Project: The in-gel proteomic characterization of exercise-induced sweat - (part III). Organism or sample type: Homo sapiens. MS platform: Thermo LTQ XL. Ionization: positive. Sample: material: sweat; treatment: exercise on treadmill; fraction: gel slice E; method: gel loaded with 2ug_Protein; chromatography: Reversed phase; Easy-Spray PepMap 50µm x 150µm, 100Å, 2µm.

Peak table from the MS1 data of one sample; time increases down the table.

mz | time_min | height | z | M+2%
1297.149 | 45.71 | 1.1e5 | 1 | -
1067.555 | 45.71 | 1.1e5 | - | -
1143.595 | 45.71 | 1.0e5 | - | -
1286.144 | 45.71 | 6.9e4 | - | -
1224.087 | 45.71 | 4.6e4 | - | -
1227.522 | 45.83 | 2.7e5 | 1 | -
1257.336 | 45.83 | 2.5e5 | - | -
1256.533 | 45.83 | 2.1e5 | - | -
1227.923 | 45.83 | 1.9e5 | - | -
942.194 | 45.83 | 1.3e5 | - | -
1329.580 | 45.83 | 1.1e5 | - | -
1125.287 | 45.83 | 1.0e5 | - | -
1157.498 | 45.83 | 9.0e4 | - | -
1158.099 | 45.83 | 8.2e4 | 1 | -
1369.594 | 45.83 | 8.2e4 | - | -
1195.112 | 45.83 | 6.4e4 | - | -
1449.116 | 45.83 | 5.9e4 | - | -
1454.127 | 45.83 | 5.8e4 | - | -
1183.708 | 45.83 | 5.3e4 | - | -
1169.268 | 45.83 | 5.1e4 | - | -
1242.048 | 45.83 | 4.2e4 | 2 | -
1139.338 | 45.83 | 3.2e4 | - | -
962.248 | 45.96 | 2.9e5 | 2 | -
1096.278 | 45.96 | 2.9e5 | - | -
1159.895 | 45.96 | 2.5e5 | - | -
1096.077 | 45.96 | 2.5e5 | - | -
1369.843 | 45.96 | 2.3e5 | 2 | -
1160.496 | 45.96 | 2.2e5 | - | -
1206.037 | 45.96 | 2.2e5 | - | -
1205.786 | 45.96 | 2.2e5 | 2 | -
1160.697 | 45.96 | 2.1e5 | - | -
1162.499 | 45.96 | 1.9e5 | - | -
1238.047 | 45.96 | 1.9e5 | 2 | -
1278.311 | 45.96 | 1.8e5 | - | -
1165.525 | 45.96 | 1.7e5 | - | -
1096.876 | 45.96 | 1.6e5 | - | -
1238.801 | 45.96 | 1.5e5 | - | -
1206.538 | 45.96 | 1.4e5 | - | -
1165.273 | 45.96 | 1.3e5 | 2 | -
819.286 | 45.96 | 1.2e5 | - | -
1159.694 | 45.96 | 1.1e5 | - | -
1166.024 | 45.96 | 1.1e5 | - | -
1923.821 | 45.96 | 1.1e5 | - | -
1453.124 | 45.96 | 1.0e5 | 2 | -
1448.614 | 45.96 | 9.6e4 | - | -
1330.083 | 45.96 | 8.0e4 | - | -
1431.653 | 45.96 | 7.7e4 | - | -
1242.797 | 45.96 | 7.5e4 | - | -
1486.337 | 45.96 | 7.4e4 | - | -
905.930 | 45.96 | 7.3e4 | - | -
1237.797 | 45.96 | 7.0e4 | - | -
1095.875 | 45.96 | 6.7e4 | - | -
1207.907 | 45.96 | 6.7e4 | - | -
1205.537 | 45.96 | 6.6e4 | - | -
528.191 | 45.96 | 6.3e4 | - | -
1448.362 | 45.96 | 5.4e4 | 2 | -
905.682 | 45.96 | 5.3e4 | - | -
1329.331 | 45.96 | 5.2e4 | 2 | -
942.946 | 45.96 | 5.1e4 | - | -
963.083 | 45.96 | 4.5e4 | - | -
1450.119 | 46.09 | 1.1e5 | - | -
1453.376 | 46.09 | 1.0e5 | - | -
1449.869 | 46.09 | 7.5e4 | 2 | -
1195.315 | 46.09 | 6.5e4 | - | -
1201.787 | 46.09 | 6.1e4 | - | -
1297.364 | 46.09 | 5.8e4 | - | -
1327.164 | 46.09 | 5.2e4 | - | -
1159.293 | 46.09 | 5.2e4 | - | -
1225.330 | 46.09 | 5.0e4 | - | -
715.276 | 46.09 | 4.7e4 | - | -
1420.593 | 46.20 | 2.0e5 | 2 | -
1136.476 | 46.20 | 1.9e5 | - | -
1136.676 | 46.20 | 1.8e5 | - | -
1420.843 | 46.20 | 1.6e5 | - | -
1224.728 | 46.20 | 1.0e5 | - | -
1225.130 | 46.20 | 1.0e5 | - | -
1224.530 | 46.20 | 1.0e5 | - | -
1224.928 | 46.20 | 9.8e4 | - | -
1450.617 | 46.20 | 8.5e4 | - | -
1195.716 | 46.20 | 8.5e4 | - | -
1305.757 | 46.20 | 8.3e4 | - | -
1195.914 | 46.20 | 8.2e4 | - | -
512.196 | 46.20 | 7.6e4 | - | -
1136.076 | 46.20 | 7.0e4 | - | -
1305.958 | 46.20 | 6.9e4 | - | -
1453.878 | 46.20 | 6.7e4 | - | -
1274.562 | 46.20 | 4.2e4 | - | -
582.277 | 46.20 | 3.4e4 | - | -
1420.342 | 46.32 | 2.4e5 | 1 | -
1122.490 | 46.32 | 2.2e5 | - | -
1064.154 | 46.32 | 2.2e5 | - | -
1163.505 | 46.32 | 2.0e5 | - | -
1122.290 | 46.32 | 1.9e5 | - | -
1122.090 | 46.32 | 1.6e5 | 1 | -
1136.876 | 46.32 | 1.6e5 | - | -
1366.095 | 46.32 | 1.2e5 | 2 | -
1136.276 | 46.32 | 1.1e5 | 1 | -
1137.078 | 46.32 | 1.0e5 | - | -
1067.750 | 46.32 | 8.5e4 | - | -
1163.904 | 46.32 | 8.4e4 | - | -
1044.545 | 46.32 | 8.3e4 | - | -
1402.860 | 46.32 | 8.1e4 | - | -
1365.843 | 46.32 | 7.9e4 | 2 | -
1121.889 | 46.32 | 6.6e4 | - | -
1402.611 | 46.32 | 6.4e4 | 2 | -
1150.891 | 46.32 | 4.5e4 | - | -
797.559 | 46.32 | 4.1e4 | - | -
1050.350 | 46.32 | 3.7e4 | - | -
667.329 | 46.32 | 2.6e4 | - | -
1163.304 | 46.45 | 2.8e5 | - | -
1093.680 | 46.45 | 2.1e5 | - | -
1092.878 | 46.45 | 2.1e5 | 1 | -
1122.691 | 46.45 | 1.4e5 | - | -
1122.891 | 46.45 | 1.2e5 | - | -
1092.677 | 46.45 | 1.0e5 | - | -
1202.287 | 46.45 | 8.9e4 | - | -
1274.812 | 46.45 | 8.7e4 | - | -
1064.754 | 46.45 | 6.1e4 | - | -
1293.068 | 46.45 | 5.8e4 | 2 | -
1161.529 | 46.45 | 5.3e4 | - | -
1465.250 | 46.45 | 3.3e4 | - | -
1295.308 | 46.58 | 1.8e5 | - | -
1157.897 | 46.58 | 1.1e5 | - | -
1157.696 | 46.58 | 1.0e5 | - | -
1067.952 | 46.58 | 5.1e4 | - | -
1158.497 | 46.58 | 3.2e4 | - | -
1114.180 | 46.71 | 7.3e4 | - | -
1391.224 | 46.71 | 7.3e4 | - | -
1292.336 | 46.71 | 6.8e4 | - | -
1036.056 | 46.71 | 3.7e4 | - | -
779.951 | 46.71 | 3.3e4 | - | -
923.313 | 46.71 | 3.3e4 | - | -
1394.720 | 46.71 | 2.9e4 | - | -
1215.522 | 46.84 | 8.8e4 | 2 | -
1215.771 | 46.84 | 7.7e4 | - | -
1174.758 | 46.84 | 6.4e4 | 2 | -
1142.842 | 46.84 | 4.0e4 | - | -
922.646 | 46.84 | 3.2e4 | - | -
470.258 | 46.96 | 2.8e4 | - | -
1035.806 | 47.22 | 6.3e4 | - | -
359.028 | 47.22 | 2.6e4 | - | -
677.320 | 47.22 | 2.2e4 | - | -
1096.533 | 47.35 | 4.1e4 | - | -
1163.905 | 47.35 | 3.0e4 | - | -
904.950 | 47.46 | 2.7e5 | 2 | -
770.910 | 47.46 | 2.4e5 | 2 | -
909.928 | 47.46 | 2.4e5 | - | -
551.296 | 47.46 | 1.6e5 | - | -
912.932 | 47.46 | 1.5e5 | 2 | -
910.428 | 47.46 | 1.2e5 | - | -
891.481 | 47.46 | 1.2e5 | - | -
393.212 | 47.46 | 1.2e5 | - | -
920.917 | 47.46 | 1.1e5 | - | -
728.429 | 47.46 | 1.1e5 | - | -
355.176 | 47.46 | 6.4e4 | - | -
1218.105 | 47.46 | 5.6e4 | - | -
802.020 | 47.46 | 2.7e4 | - | -
1216.103 | 47.96 | 1.8e5 | 2 | -
1293.948 | 47.96 | 4.7e4 | - | -
1253.936 | 48.11 | 2.2e5 | - | -
1294.351 | 48.11 | 1.8e5 | - | -
1294.150 | 48.11 | 1.2e5 | - | -
1294.549 | 48.11 | 1.2e5 | - | -
811.739 | 48.11 | 1.2e5 | 3 | -
1282.949 | 48.11 | 6.6e4 | - | -
1566.665 | 48.11 | 5.2e4 | - | -
1567.421 | 48.11 | 4.4e4 | - | -
1608.179 | 48.11 | 3.9e4 | - | -
1291.341 | 48.11 | 3.6e4 | - | -
1253.735 | 48.24 | 2.7e5 | - | -
1253.534 | 48.24 | 2.0e5 | 1 | -
1224.323 | 48.24 | 1.6e5 | - | -
1224.524 | 48.24 | 1.6e5 | 1 | -
1254.136 | 48.24 | 1.6e5 | - | -
1224.124 | 48.24 | 1.2e5 | 1 | -
1253.338 | 48.24 | 1.0e5 | 1 | -
1250.592 | 48.24 | 6.1e4 | - | -
1918.490 | 48.24 | 5.7e4 | - | -
1566.917 | 48.24 | 5.5e4 | - | -
1180.910 | 48.24 | 5.1e4 | - | -
1329.832 | 48.24 | 4.2e4 | - | -
1071.619 | 48.24 | 4.2e4 | 3 | -
1567.164 | 48.24 | 4.0e4 | - | -
1325.334 | 48.24 | 3.6e4 | 2 | -
1125.263 | 48.24 | 3.6e4 | - | -
1617.434 | 48.24 | 3.0e4 | - | -
1617.932 | 48.24 | 2.7e4 | - | -
1291.939 | 48.24 | 2.7e4 | - | -
1159.701 | 48.38 | 2.9e5 | - | -
1093.079 | 48.38 | 2.5e5 | - | -
1159.501 | 48.38 | 2.5e5 | - | -
1365.845 | 48.38 | 2.2e5 | 2 | -
959.582 | 48.38 | 2.1e5 | 3 | -
1234.299 | 48.38 | 2.0e5 | 1 | -
1159.902 | 48.38 | 2.0e5 | - | -
1202.040 | 48.38 | 1.9e5 | - | -
1201.788 | 48.38 | 1.8e5 | 2 | -
1159.301 | 48.38 | 1.7e5 | 1 | -
1224.724 | 48.38 | 1.4e5 | - | -
1234.048 | 48.38 | 1.4e5 | 2 | -
